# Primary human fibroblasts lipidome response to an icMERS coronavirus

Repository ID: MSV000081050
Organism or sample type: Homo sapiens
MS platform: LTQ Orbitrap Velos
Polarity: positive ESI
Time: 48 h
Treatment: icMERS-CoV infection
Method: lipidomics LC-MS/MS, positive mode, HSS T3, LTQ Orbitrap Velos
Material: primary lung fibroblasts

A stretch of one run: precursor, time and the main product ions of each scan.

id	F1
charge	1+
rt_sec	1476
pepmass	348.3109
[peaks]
151.097: 100
197.244: 57
202.000: 58
224.243: 80
240.139: 51
262.917: 48
306.713: 51

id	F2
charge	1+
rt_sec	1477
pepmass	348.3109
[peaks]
89.044: 36
90.053: 7
123.113: 4
133.126: 14
134.139: 17
135.025: 5
151.090: 100
152.053: 25
154.180: 7
161.099: 10
181.160: 8
207.215: 5
216.227: 6
227.066: 5
231.268: 11
236.152: 12
248.191: 8
251.720: 6
290.108: 6
303.304: 11
307.262: 6
314.273: 7
330.361: 55
331.297: 57

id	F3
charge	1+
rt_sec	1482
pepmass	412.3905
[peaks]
128.112: 14
130.002: 34
143.074: 5
153.098: 7
163.180: 7
165.088: 8
193.146: 14
202.219: 6
231.132: 9
264.260: 13
277.240: 8
282.297: 8
283.113: 7
295.230: 7
301.250: 9
309.162: 12
334.855: 12
336.395: 5
342.133: 7
349.408: 30
352.375: 100
353.191: 11
354.184: 27
355.190: 10
356.395: 8
357.170: 6
366.280: 5
367.430: 48
370.352: 6
376.272: 22
377.360: 17
385.100: 18
393.873: 22
395.399: 77
397.180: 10
404.472: 13

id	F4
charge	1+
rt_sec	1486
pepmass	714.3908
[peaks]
181.026: 24
245.094: 6
283.110: 5
301.156: 14
313.120: 17
369.183: 100
501.144: 8
557.207: 46
613.269: 92
669.332: 29

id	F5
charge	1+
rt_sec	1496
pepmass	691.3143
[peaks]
219.181: 9
307.292: 22
313.357: 23
333.277: 16
387.353: 10
395.456: 18
411.380: 11
435.266: 16
454.771: 19
462.384: 9
488.406: 12
494.531: 16
504.680: 15
505.448: 14
547.377: 11
548.535: 19
550.692: 11
561.697: 27
564.598: 12
573.111: 16
573.783: 20
590.247: 10
605.701: 10
606.607: 12
617.527: 16
630.784: 21
631.613: 46
632.632: 10
633.588: 50
635.432: 20
647.169: 22
657.078: 10
659.642: 23
672.748: 39
673.657: 100
674.582: 31

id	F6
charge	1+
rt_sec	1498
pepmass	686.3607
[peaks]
211.265: 15
310.356: 16
311.324: 12
357.336: 15
361.835: 17
398.292: 16
401.381: 11
430.336: 20
431.169: 78
432.317: 16
459.357: 16
502.790: 17
510.611: 22
546.560: 35
558.580: 24
571.673: 14
573.713: 13
601.375: 14
605.513: 13
607.984: 14
610.047: 33
626.588: 99
627.777: 56
628.751: 54
630.619: 17
641.494: 84
642.560: 41
648.697: 31
651.601: 49
654.734: 16
659.636: 19
665.851: 12
667.872: 11
668.860: 63
669.637: 100
677.698: 22

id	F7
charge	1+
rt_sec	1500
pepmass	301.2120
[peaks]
112.025: 7
113.118: 5
121.121: 12
122.942: 7
135.164: 9
148.958: 12
156.899: 6
173.110: 21
175.051: 9
181.147: 9
191.097: 20
195.093: 5
201.130: 16
203.194: 6
205.028: 13
210.110: 6
213.255: 6
214.986: 9
217.175: 29
219.174: 4
227.211: 21
239.192: 5
240.261: 25
243.190: 5
245.151: 30
255.209: 11
256.223: 16
257.137: 21
259.067: 7
269.214: 14
270.734: 18
273.189: 7
282.278: 41
283.159: 100
284.163: 26
284.813: 12

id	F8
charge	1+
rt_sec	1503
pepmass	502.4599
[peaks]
140.046: 8
251.175: 12
363.328: 51
377.318: 21
389.284: 9
390.407: 100
426.295: 5
442.502: 5
444.271: 4
457.490: 9
484.506: 24
485.459: 39

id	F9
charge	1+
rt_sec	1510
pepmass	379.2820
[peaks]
151.140: 5
179.116: 6
267.245: 4
291.266: 6
305.353: 7
319.206: 29
323.272: 15
334.381: 59
361.379: 100
362.384: 12

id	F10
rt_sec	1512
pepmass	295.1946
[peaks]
95.085: 2
97.101: 1
109.101: 1
111.117: 1
123.117: 2
137.132: 1
151.148: 1
193.194: 1
277.252: 1
295.195: 100

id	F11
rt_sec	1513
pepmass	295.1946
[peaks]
97.114: 13
99.062: 6
109.145: 8
111.098: 16
123.153: 9
124.855: 8
137.116: 8
150.973: 26
153.142: 6
165.128: 5
181.210: 5
193.213: 7
221.244: 6
225.200: 4
239.223: 6
249.271: 11
253.229: 4
277.325: 100

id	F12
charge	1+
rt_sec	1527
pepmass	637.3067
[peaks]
301.212: 17
337.024: 10
393.087: 21
469.119: 5
525.181: 44
581.243: 100
637.303: 9

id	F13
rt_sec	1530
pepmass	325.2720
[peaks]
123.084: 8
165.162: 5
167.210: 5
181.123: 4
219.241: 5
241.223: 4
265.273: 6
267.238: 7
289.263: 19
307.278: 100
308.365: 15

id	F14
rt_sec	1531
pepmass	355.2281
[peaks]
285.010: 12
295.195: 100
296.198: 5
313.205: 51
326.342: 6
355.229: 28

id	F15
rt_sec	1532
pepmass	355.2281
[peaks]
211.132: 4
295.184: 100
296.184: 9
299.285: 17
309.349: 4
313.206: 12
336.761: 6

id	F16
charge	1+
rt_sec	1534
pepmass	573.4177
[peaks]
181.075: 10
266.127: 12
267.166: 12
294.279: 14
311.212: 19
316.252: 16
341.245: 9
345.276: 10
376.288: 11
379.431: 9
389.277: 11
414.342: 13
425.336: 10
426.395: 29
427.317: 13
435.335: 16
436.923: 11
445.333: 9
447.385: 21
455.207: 11
469.032: 10
474.316: 11
487.388: 9
492.483: 10
496.454: 14
510.467: 17
511.355: 12
513.454: 34
514.391: 31
515.421: 61
522.807: 11
527.492: 11
538.394: 16
555.336: 100
556.433: 70
564.506: 10

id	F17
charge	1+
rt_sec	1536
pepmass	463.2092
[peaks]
222.977: 6
223.978: 30
224.979: 100
459.179: 5
460.192: 5
461.193: 20
463.209: 43

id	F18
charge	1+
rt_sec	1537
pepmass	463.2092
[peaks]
123.044: 5
149.014: 4
206.993: 5
239.145: 5
289.120: 6
305.272: 11
307.276: 10
343.232: 7
375.384: 4
389.397: 8
390.278: 23
391.354: 4
400.448: 5
403.269: 14
404.498: 7
405.361: 22
407.404: 7
417.474: 5
419.381: 6
427.472: 8
428.373: 5
444.759: 15
445.532: 100
446.222: 33
458.140: 5

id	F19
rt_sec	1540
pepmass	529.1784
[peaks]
155.109: 7
251.233: 7
311.347: 9
340.041: 8
469.387: 8
470.351: 5
471.462: 9
473.313: 4
483.440: 6
484.688: 6
487.401: 5
493.529: 4
497.507: 5
510.479: 10
511.499: 64
512.237: 100
521.088: 5

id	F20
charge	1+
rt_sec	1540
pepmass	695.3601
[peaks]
147.193: 11
148.085: 10
169.085: 11
184.073: 34
211.095: 48
212.099: 18
227.128: 20
338.213: 10
394.196: 11
437.215: 31
438.218: 49
439.226: 11
484.374: 15
505.352: 23
506.354: 100
507.358: 16
581.945: 10
602.206: 10

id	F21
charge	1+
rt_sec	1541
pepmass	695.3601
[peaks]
307.341: 8
309.224: 18
320.226: 9
369.265: 10
375.384: 11
417.377: 37
437.291: 41
438.334: 70
439.245: 29
441.364: 8
463.529: 8
467.404: 8
505.516: 46
506.427: 100
507.533: 8
521.435: 8
538.653: 11
548.608: 12
571.592: 27
579.589: 14
580.704: 8
592.360: 11
593.670: 8
605.601: 8
608.789: 9
611.680: 8
619.676: 10
634.570: 14
635.686: 41
637.048: 52
637.703: 29
650.925: 8
659.434: 11
676.709: 16
677.655: 39
678.582: 11

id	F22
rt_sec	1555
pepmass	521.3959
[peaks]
310.370: 6
437.404: 5
458.066: 9
461.371: 23
462.381: 6
463.540: 6
503.512: 39
504.456: 100
510.180: 7

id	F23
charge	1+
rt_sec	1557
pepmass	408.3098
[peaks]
220.136: 15
221.132: 93
222.113: 22
248.166: 10
249.131: 40
250.147: 100
266.138: 73
267.178: 4
294.232: 11
334.390: 8
348.085: 5
362.317: 83
363.260: 40
390.403: 16
391.425: 16
406.397: 9

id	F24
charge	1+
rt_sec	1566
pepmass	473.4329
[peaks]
110.967: 6
123.038: 6
193.126: 7
209.183: 9
221.174: 7
239.051: 9
247.203: 8
263.214: 8
265.131: 10
333.309: 5
347.205: 11
361.376: 9
369.447: 6
373.398: 9
387.280: 7
389.306: 6
395.683: 9
399.314: 7
405.990: 7
411.363: 6
413.329: 38
415.353: 19
417.348: 60
421.298: 6
428.469: 16
429.180: 10
431.664: 7
433.434: 5
435.722: 10
438.508: 11
441.318: 6
445.842: 19
454.310: 7
455.520: 100
456.471: 44
467.850: 12

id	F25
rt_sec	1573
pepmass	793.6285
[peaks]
184.128: 15
250.161: 20
355.315: 16
406.455: 29
407.739: 19
408.420: 85
462.152: 24
465.243: 10
490.974: 22
508.291: 12
510.848: 9
523.466: 28
566.238: 10
594.706: 14
607.819: 25
608.814: 100
632.424: 14
652.654: 18
663.016: 15
667.181: 11
676.846: 10
695.785: 27
708.444: 14
709.348: 20
711.580: 16
712.493: 15
717.777: 11
727.687: 11
733.383: 16
734.498: 45
735.676: 75
749.512: 21
750.432: 9
767.635: 24
775.639: 38
776.622: 32

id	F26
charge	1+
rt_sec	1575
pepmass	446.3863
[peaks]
163.135: 7
169.122: 8
184.063: 5
209.185: 4
226.195: 5
255.191: 17
299.743: 6
302.070: 6
308.301: 9
314.290: 5
317.275: 5
320.191: 9
327.224: 5
329.860: 7
341.098: 4
354.189: 5
355.235: 5
376.366: 5
383.419: 15
388.433: 15
389.329: 23
391.287: 10
401.190: 4
411.438: 7
428.480: 56
429.388: 75
430.138: 100
431.367: 4
437.389: 9

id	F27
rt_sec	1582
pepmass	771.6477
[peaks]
309.252: 5
311.350: 7
339.363: 5
398.291: 4
504.417: 5
666.692: 7
673.720: 12
687.524: 5
690.066: 5
711.804: 5
712.589: 8
713.481: 7
753.632: 12
754.693: 100
755.568: 6
762.595: 5

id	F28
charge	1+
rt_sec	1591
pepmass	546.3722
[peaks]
93.862: 5
104.107: 38
146.982: 10
209.203: 4
220.019: 8
253.790: 7
265.852: 6
341.307: 8
352.319: 12
387.044: 6
432.111: 5
465.846: 6
487.279: 100

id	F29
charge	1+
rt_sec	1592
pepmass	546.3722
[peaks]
297.363: 5
352.687: 6
383.455: 4
429.511: 5
447.366: 4
459.435: 6
461.130: 6
462.790: 6
469.524: 6
485.328: 6
486.510: 11
487.526: 55
488.508: 10
490.525: 9
500.417: 15
501.475: 13
510.362: 6
528.477: 37
529.498: 100

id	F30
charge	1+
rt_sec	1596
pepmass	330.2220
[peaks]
98.984: 30
127.985: 19
128.953: 40
130.086: 38
134.845: 20
148.098: 26
151.809: 19
151.883: 17
228.263: 21
270.243: 100
303.801: 22
311.071: 21

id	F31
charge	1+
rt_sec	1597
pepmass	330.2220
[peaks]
129.998: 6
213.190: 5
244.278: 6
245.004: 10
246.080: 7
252.129: 10
253.023: 7
255.052: 6
257.209: 4
266.197: 10
267.015: 4
269.324: 14
270.273: 100
272.129: 24
274.181: 5
285.165: 9
295.300: 6
296.281: 5
312.325: 51
313.129: 23

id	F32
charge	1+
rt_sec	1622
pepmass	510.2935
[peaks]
167.941: 5
384.280: 14
426.443: 19
449.309: 100
450.334: 10
492.464: 7
493.483: 14

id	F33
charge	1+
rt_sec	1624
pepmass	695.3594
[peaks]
171.172: 13
183.924: 14
341.310: 12
388.346: 18
497.205: 17
526.338: 32
537.456: 21
549.530: 12
552.079: 12
554.418: 10
568.678: 14
579.185: 12
586.881: 14
590.503: 21
593.760: 23
594.665: 89
595.620: 20
596.679: 11
597.620: 33
603.532: 10
607.765: 10
610.382: 16
611.074: 25
621.675: 22
623.538: 13
635.258: 21
635.860: 39
636.596: 11
637.448: 77
639.588: 18
651.180: 18
669.361: 28
676.721: 15
677.788: 100
678.705: 10
680.252: 37

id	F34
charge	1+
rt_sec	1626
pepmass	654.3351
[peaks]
329.395: 4
368.206: 6
487.406: 4
598.282: 6
599.279: 20
629.029: 4
638.309: 100
654.338: 33

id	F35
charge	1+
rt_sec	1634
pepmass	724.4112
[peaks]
361.445: 26
391.770: 29
397.137: 21
417.449: 45
433.405: 31
440.375: 28
454.371: 21
471.365: 25
505.672: 35
510.437: 31
512.200: 21
533.468: 23
540.920: 29
574.450: 24
591.289: 25
593.662: 43
599.819: 46
600.669: 88
606.148: 19
623.776: 39
624.591: 25
625.682: 60
626.792: 22
627.904: 29
637.490: 19
639.235: 36
640.441: 21
643.996: 39
664.379: 54
666.716: 71
681.322: 39
689.113: 20
706.050: 45
706.751: 100
707.829: 19
715.505: 36

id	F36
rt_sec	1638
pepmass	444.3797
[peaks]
128.916: 11
188.128: 21
200.176: 9
205.157: 26
209.111: 7
224.205: 26
226.169: 8
229.245: 14
260.139: 9
281.338: 8
303.790: 7
310.348: 17
318.308: 23
319.274: 13
327.174: 13
341.217: 24
343.287: 12
348.419: 7
359.327: 26
360.182: 17
371.334: 9
380.166: 16
384.421: 38
385.421: 28
387.335: 15
388.420: 31
392.392: 8
399.387: 35
402.194: 7
408.011: 8
408.668: 21
409.457: 19
414.662: 13
426.371: 96
427.436: 100
429.097: 65

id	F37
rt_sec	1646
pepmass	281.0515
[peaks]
59.039: 6
84.995: 14
95.105: 46
97.044: 12
111.144: 41
113.050: 20
120.151: 19
123.091: 97
125.163: 5
127.150: 10
133.167: 5
134.090: 9
135.070: 5
141.183: 10
149.082: 12
151.109: 30
161.129: 24
165.170: 26
167.169: 17
169.203: 19
179.183: 77
183.131: 18
189.162: 15
195.176: 5
203.148: 9
205.201: 29
205.899: 6
207.179: 54
209.113: 8
217.171: 11
221.183: 36
225.156: 100
237.214: 7
247.245: 11
264.330: 46
266.169: 15

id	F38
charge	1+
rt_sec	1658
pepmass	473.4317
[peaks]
149.126: 18
163.077: 9
173.157: 6
174.102: 15
213.081: 9
228.210: 16
235.229: 11
244.243: 7
247.207: 7
251.153: 11
267.268: 14
271.183: 6
286.326: 11
287.269: 19
306.340: 10
326.270: 9
329.363: 11
345.191: 6
347.273: 18
357.415: 16
388.139: 7
389.136: 21
410.443: 21
413.469: 27
415.403: 10
416.381: 10
417.314: 74
427.294: 9
428.383: 23
429.398: 32
431.334: 8
437.358: 8
455.336: 100
456.252: 48
457.518: 9
464.943: 9

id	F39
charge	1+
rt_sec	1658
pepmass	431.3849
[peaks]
98.984: 19
132.081: 16
133.086: 6
166.050: 8
178.087: 18
311.295: 46
312.298: 100
313.302: 51
431.391: 37

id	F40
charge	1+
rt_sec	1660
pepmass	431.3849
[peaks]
95.027: 5
132.042: 4
149.101: 6
163.097: 9
164.175: 10
173.063: 21
174.062: 18
176.057: 7
181.097: 8
182.151: 10
191.018: 5
192.136: 5
193.168: 9
194.159: 8
198.142: 14
199.153: 10
209.139: 15
210.138: 12
211.137: 8
212.210: 8
226.197: 10
227.149: 24
228.157: 68
229.169: 61
230.250: 5
244.193: 84
245.166: 100
273.213: 9
311.317: 18
312.336: 35
313.313: 11
320.895: 6
341.302: 6
387.229: 10
414.430: 9
415.303: 17
